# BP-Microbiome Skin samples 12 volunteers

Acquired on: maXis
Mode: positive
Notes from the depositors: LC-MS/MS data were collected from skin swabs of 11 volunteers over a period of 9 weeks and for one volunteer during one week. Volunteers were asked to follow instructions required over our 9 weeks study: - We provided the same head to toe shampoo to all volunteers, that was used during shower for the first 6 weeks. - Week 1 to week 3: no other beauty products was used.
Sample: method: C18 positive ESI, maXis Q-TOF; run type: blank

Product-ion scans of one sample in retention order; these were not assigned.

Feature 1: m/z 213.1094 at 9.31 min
107.070:22 114.953:19 142.946:31 164.095:17 195.114:23 195.122:22 213.111:100

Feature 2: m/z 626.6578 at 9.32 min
87.083:40 87.983:35 226.878:35 290.242:31 336.942:32 388.854:33 422.053:33 440.841:29 534.595:37 626.650:100

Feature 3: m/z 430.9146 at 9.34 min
80.949:19 90.983:24 140.070:17 158.965:25 161.021:16 226.953:100 301.140:16 362.928:17 429.244:26 429.319:17

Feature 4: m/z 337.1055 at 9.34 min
90.977:43 133.087:35 160.910:33 218.926:30 224.235:36 299.043:39 321.315:30 335.214:31 335.258:30 337.102:100

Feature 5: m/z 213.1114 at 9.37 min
185.892:3 193.114:32 195.128:28 196.126:34 197.155:32 213.109:100

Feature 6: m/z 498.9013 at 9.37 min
80.948:32 88.986:31 180.081:31 184.886:51 190.905:46 226.951:100 346.833:34 362.932:37 421.228:31 431.082:31

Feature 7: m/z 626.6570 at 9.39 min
96.923:48 185.139:48 200.857:52 352.801:50 353.814:52 370.716:70 420.882:85 460.947:50 558.217:52 626.662:100

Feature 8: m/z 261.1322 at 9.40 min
215.130:5 232.970:8 237.896:8 246.900:14 261.131:100

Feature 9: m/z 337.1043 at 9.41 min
135.002:28 190.910:43 200.972:29 212.149:32 249.217:32 285.221:36 318.918:42 324.380:39 335.134:29 337.105:100

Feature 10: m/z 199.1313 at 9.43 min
130.944:17 158.989:29 176.991:22 182.974:17 185.115:22 199.130:100

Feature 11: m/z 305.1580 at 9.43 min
80.945:22 90.975:38 113.058:25 138.912:19 148.017:15 156.918:17 226.240:18 227.138:19 264.891:17 305.159:100

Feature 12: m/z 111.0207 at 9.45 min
88.009:80 96.984:100 97.013:80 98.007:70 106.138:27

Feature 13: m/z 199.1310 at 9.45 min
78.890:15 140.084:17 153.899:14 158.971:19 199.131:100

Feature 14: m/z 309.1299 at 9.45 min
100.955:40 107.966:41 125.096:41 140.902:37 158.964:37 184.888:39 218.867:46 225.159:52 252.874:40 309.130:100

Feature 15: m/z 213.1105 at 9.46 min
111.977:3 113.015:13 129.013:24 129.049:26 133.087:27 171.887:20 176.814:10 195.129:26 197.113:33 213.109:100

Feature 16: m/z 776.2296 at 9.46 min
223.064:38 225.072:48 251.971:43 282.190:39 306.901:38 308.209:52 355.070:100 356.070:64 371.101:79 445.116:40

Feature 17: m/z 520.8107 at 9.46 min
132.988:77 175.037:79 190.901:87 217.086:87 222.918:78 238.905:78 298.809:83 326.913:100 381.274:88 518.322:99

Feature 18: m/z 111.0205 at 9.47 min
89.004:54 92.945:47 95.057:64 97.006:78 98.003:20 101.011:71 106.013:75 107.012:100 108.985:27

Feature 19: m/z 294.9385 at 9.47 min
90.977:94 101.099:25 132.004:31 133.976:23 158.963:89 176.976:34 224.125:24 226.953:100 227.006:38 277.233:23

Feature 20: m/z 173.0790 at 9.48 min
158.053:3 173.079:100

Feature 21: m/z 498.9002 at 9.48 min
90.975:71 226.950:100 268.267:35 272.828:38 283.170:42 295.094:64 333.825:38 349.255:35 362.931:62 382.852:36

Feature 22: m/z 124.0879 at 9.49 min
107.059:7 124.088:100

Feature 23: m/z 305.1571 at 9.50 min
80.948:27 113.058:26 174.884:23 207.118:22 216.892:22 235.889:24 239.084:32 256.930:29 301.133:24 305.157:100

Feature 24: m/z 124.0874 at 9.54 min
105.953:8 124.087:100

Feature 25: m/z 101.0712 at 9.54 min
84.800:22 101.071:100

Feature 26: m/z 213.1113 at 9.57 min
129.054:21 135.025:24 195.124:29 196.007:9 213.111:100

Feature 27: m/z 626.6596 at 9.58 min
162.997:57 190.032:49 216.928:52 254.892:48 274.944:47 299.060:65 421.041:60 495.381:48 534.609:58 626.660:100

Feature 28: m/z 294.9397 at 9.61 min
90.978:59 158.965:100 161.026:25 170.997:33 175.097:22 200.865:26 226.957:80 227.953:36 229.002:23 250.858:33

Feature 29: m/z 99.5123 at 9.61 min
97.009:100 98.009:20 99.516:33

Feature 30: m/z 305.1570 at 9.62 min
90.977:43 113.059:18 158.967:27 186.114:24 191.152:19 278.940:20 281.905:25 290.158:19 303.141:25 305.158:100

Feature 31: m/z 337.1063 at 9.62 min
132.986:47 151.100:28 170.979:39 184.891:34 218.926:41 253.133:32 269.874:32 270.943:29 319.823:39 337.107:100

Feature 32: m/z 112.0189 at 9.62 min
97.009:86 106.013:73 107.016:94 109.020:100

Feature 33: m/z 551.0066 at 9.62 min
208.915:69 216.933:76 219.930:100 274.842:64 298.854:73 357.898:67 367.073:66 400.807:74 509.731:98 528.990:71

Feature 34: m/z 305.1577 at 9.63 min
80.950:20 111.117:20 115.006:5 178.879:22 254.901:10 269.872:22 281.893:12 283.906:11 303.144:13 305.157:100

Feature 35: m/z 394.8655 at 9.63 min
90.978:35 120.985:53 158.965:43 171.171:34 200.953:29 226.953:100 250.153:35 269.962:30 393.201:33 393.340:33

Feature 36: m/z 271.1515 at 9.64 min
135.004:26 158.080:39 172.088:30 172.142:17 186.112:41 187.084:64 204.053:40 255.190:30 255.228:36 271.149:100

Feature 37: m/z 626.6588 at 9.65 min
200.953:32 216.923:43 285.016:30 287.158:28 296.327:39 455.729:30 456.820:26 532.599:37 604.410:27 626.662:100

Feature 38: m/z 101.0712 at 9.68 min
85.719:37 101.072:100

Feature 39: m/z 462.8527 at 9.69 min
107.973:58 158.968:39 167.084:30 181.195:39 197.136:37 199.139:34 226.957:100 312.285:39 439.811:35 445.772:34

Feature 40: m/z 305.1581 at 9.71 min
90.975:35 107.966:31 113.060:57 158.969:45 240.874:34 244.149:35 256.924:32 260.894:32 303.138:36 305.156:100

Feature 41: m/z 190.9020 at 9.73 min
108.088:100 109.074:58 123.962:42 151.984:12 167.958:75

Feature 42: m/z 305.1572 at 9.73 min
80.947:37 113.061:17 174.987:17 218.077:22 218.920:18 236.901:18 260.894:27 287.704:26 298.318:22 305.157:100

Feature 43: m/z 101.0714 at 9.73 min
101.072:100

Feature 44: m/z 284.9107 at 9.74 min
80.948:42 80.966:32 98.966:29 122.084:23 158.971:23 216.922:100 217.933:24 218.918:54 221.241:34 236.094:43

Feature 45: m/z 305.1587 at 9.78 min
80.947:24 90.975:20 113.061:19 184.113:21 216.898:22 249.161:23 259.880:23 289.292:22 303.065:26 305.160:100

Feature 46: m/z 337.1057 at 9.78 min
181.918:46 189.053:44 196.865:37 199.131:38 216.922:38 304.295:36 313.213:52 321.173:50 321.255:38 337.105:100

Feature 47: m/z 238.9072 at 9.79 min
90.979:93 90.996:76 108.983:100 133.077:51 156.803:23 199.111:89

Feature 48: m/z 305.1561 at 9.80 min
90.983:18 114.061:17 185.857:17 216.901:14 234.215:21 238.181:20 260.891:14 303.137:18 303.172:16 305.157:100

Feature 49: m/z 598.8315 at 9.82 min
133.093:47 158.962:57 213.111:56 226.951:100 270.995:52 295.088:60 362.928:67 397.241:56 414.887:48 416.983:53

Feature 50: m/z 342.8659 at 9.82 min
80.952:64 90.062:82 105.032:69 107.970:59 147.104:81 216.920:62 218.917:100 327.268:59 341.263:68 341.291:60

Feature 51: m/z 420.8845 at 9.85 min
90.977:40 158.968:43 184.890:47 191.903:49 201.167:40 216.928:100 226.952:75 298.012:40 351.149:58 398.712:44

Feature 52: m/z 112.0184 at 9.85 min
90.063:8 94.980:100 97.007:28 100.014:91

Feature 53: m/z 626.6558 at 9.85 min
216.925:51 226.954:82 244.948:36 252.880:40 296.335:54 352.914:45 375.893:38 420.890:53 535.617:36 626.657:100

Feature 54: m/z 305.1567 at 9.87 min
90.974:43 113.059:40 114.063:45 158.959:12 238.909:26 249.138:27 251.898:41 282.899:36 303.145:33 305.158:100

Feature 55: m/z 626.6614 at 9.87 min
158.961:55 216.924:38 253.121:32 352.900:37 362.876:36 371.106:32 422.891:62 534.594:43 542.699:32 626.663:100

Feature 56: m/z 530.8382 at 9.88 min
121.097:24 158.966:29 226.953:100 242.927:29 270.976:40 321.055:25 352.801:25 362.929:25 394.978:25 401.771:27

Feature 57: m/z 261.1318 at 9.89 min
90.977:8 203.965:6 238.003:7 261.131:100

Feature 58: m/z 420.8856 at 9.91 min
126.081:46 127.145:57 158.964:100 195.131:64 216.922:68 218.917:43 255.133:48 259.182:43 375.223:41 420.886:49

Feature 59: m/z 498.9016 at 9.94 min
90.979:16 158.965:40 162.052:10 218.967:13 226.953:100 227.975:10 327.240:11 362.933:24 428.827:12 430.908:19

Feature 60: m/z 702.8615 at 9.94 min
101.055:28 226.951:100 299.824:32 362.928:45 430.914:54 431.918:33 498.909:27 567.888:27 634.891:42 700.074:27

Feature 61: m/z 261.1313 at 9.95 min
86.060:11 146.115:12 147.993:7 158.966:9 204.153:7 218.144:9 224.899:12 225.096:13 261.131:100

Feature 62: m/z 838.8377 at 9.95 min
140.073:45 200.953:40 218.921:36 226.951:100 313.164:41 362.927:57 386.767:40 468.959:43 566.888:77 702.855:74

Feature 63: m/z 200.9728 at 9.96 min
114.970:24 155.976:30 159.945:32 161.972:23 177.959:47 178.965:27 179.007:23 179.985:22 184.986:29 200.974:100

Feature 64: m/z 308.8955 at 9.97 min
113.019:74 188.899:80 192.173:86 202.899:74 206.912:86 218.865:77 236.883:100 276.874:73 284.923:96 306.957:89

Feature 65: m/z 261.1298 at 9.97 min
125.989:38 180.049:36 202.893:28 241.939:45 248.900:33 250.940:56 254.892:33 256.911:39 257.903:31 261.131:100

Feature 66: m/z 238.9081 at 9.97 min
81.072:96 102.081:81 125.962:72 139.074:82 141.980:76 176.782:85 192.921:97 220.913:100 226.246:88 226.943:69

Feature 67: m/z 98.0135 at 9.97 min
78.000:25 79.017:14 84.948:13 86.007:16 87.004:100 88.004:23 88.023:31 95.012:14 96.009:71 98.015:22

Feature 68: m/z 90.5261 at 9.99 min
78.545:11 79.018:35 81.516:16 87.506:16 88.023:100 88.142:7 88.523:15 90.527:23

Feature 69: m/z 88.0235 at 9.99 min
74.936:17 79.019:78 84.093:8 88.024:100

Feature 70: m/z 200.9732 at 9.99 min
107.975:20 119.962:17 137.964:18 143.959:29 155.976:18 159.970:38 160.983:16 176.964:19 177.958:61 200.972:100

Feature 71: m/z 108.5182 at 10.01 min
86.007:16 87.004:92 89.008:17 89.943:17 90.948:98 95.013:26 96.010:70 98.014:100 100.096:22 104.016:18

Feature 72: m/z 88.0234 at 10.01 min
79.018:40 88.022:100

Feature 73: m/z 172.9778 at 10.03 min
102.948:34 113.945:35 131.929:35 139.077:43 140.914:32 148.977:32 149.941:49 154.972:38 160.999:40 172.977:100
